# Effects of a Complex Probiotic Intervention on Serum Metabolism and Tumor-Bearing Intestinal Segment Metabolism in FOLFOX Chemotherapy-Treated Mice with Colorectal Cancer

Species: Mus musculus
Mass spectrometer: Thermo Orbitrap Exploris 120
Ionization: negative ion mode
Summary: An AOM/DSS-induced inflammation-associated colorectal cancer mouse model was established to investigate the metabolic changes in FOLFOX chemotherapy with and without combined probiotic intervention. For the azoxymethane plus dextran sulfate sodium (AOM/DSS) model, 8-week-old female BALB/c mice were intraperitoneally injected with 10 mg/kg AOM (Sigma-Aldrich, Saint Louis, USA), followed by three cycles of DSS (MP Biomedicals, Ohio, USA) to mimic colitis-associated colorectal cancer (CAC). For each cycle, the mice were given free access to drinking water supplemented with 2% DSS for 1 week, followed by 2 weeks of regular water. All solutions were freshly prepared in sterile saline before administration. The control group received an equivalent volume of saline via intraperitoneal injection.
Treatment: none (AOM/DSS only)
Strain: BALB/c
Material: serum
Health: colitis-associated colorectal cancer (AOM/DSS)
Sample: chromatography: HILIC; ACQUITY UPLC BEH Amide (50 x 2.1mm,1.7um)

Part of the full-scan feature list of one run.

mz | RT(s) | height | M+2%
980.603 | 56 | 3.7e5 | -
1009.704 | 56 | 3.0e5 | -
424.086 | 56 | 2.7e5 | -
873.064 | 56 | 2.5e5 | -
287.961 | 56 | 2.3e5 | -
602.979 | 56 | 2.2e5 | -
1002.589 | 56 | 2.1e5 | -
114.936 | 56 | 2.1e5 | -
254.989 | 56 | 2.0e5 | -
753.996 | 56 | 2.0e5 | -
127.014 | 56 | 1.9e5 | -
355.019 | 56 | 1.6e5 | -
899.528 | 56 | 1.6e5 | -
295.007 | 56 | 1.3e5 | -
499.053 | 56 | 1.3e5 | -
1007.689 | 56 | 1.1e5 | -
116.071 | 56 | 1.1e5 | -
374.980 | 56 | 1.0e5 | -
447.204 | 56 | 1.0e5 | -
870.544 | 56 | 9.7e4 | -
407.006 | 56 | 9.7e4 | -
128.046 | 56 | 9.5e4 | -
114.019 | 56 | 9.2e4 | -
179.044 | 56 | 8.8e4 | -
535.974 | 56 | 7.2e4 | -
282.008 | 57 | 1.8e6 | -
617.271 | 57 | 6.8e5 | -
285.963 | 57 | 5.4e5 | -
281.088 | 57 | 4.2e5 | -
378.083 | 57 | 3.1e5 | -
192.051 | 57 | 2.8e5 | -
164.056 | 57 | 2.0e5 | -
375.078 | 57 | 1.6e5 | -
162.982 | 57 | 1.5e5 | -
130.022 | 57 | 1.4e5 | -
171.051 | 57 | 1.3e5 | -
390.088 | 57 | 1.2e5 | -
515.027 | 57 | 1.2e5 | -
296.984 | 57 | 1.1e5 | -
422.980 | 57 | 1.1e5 | -
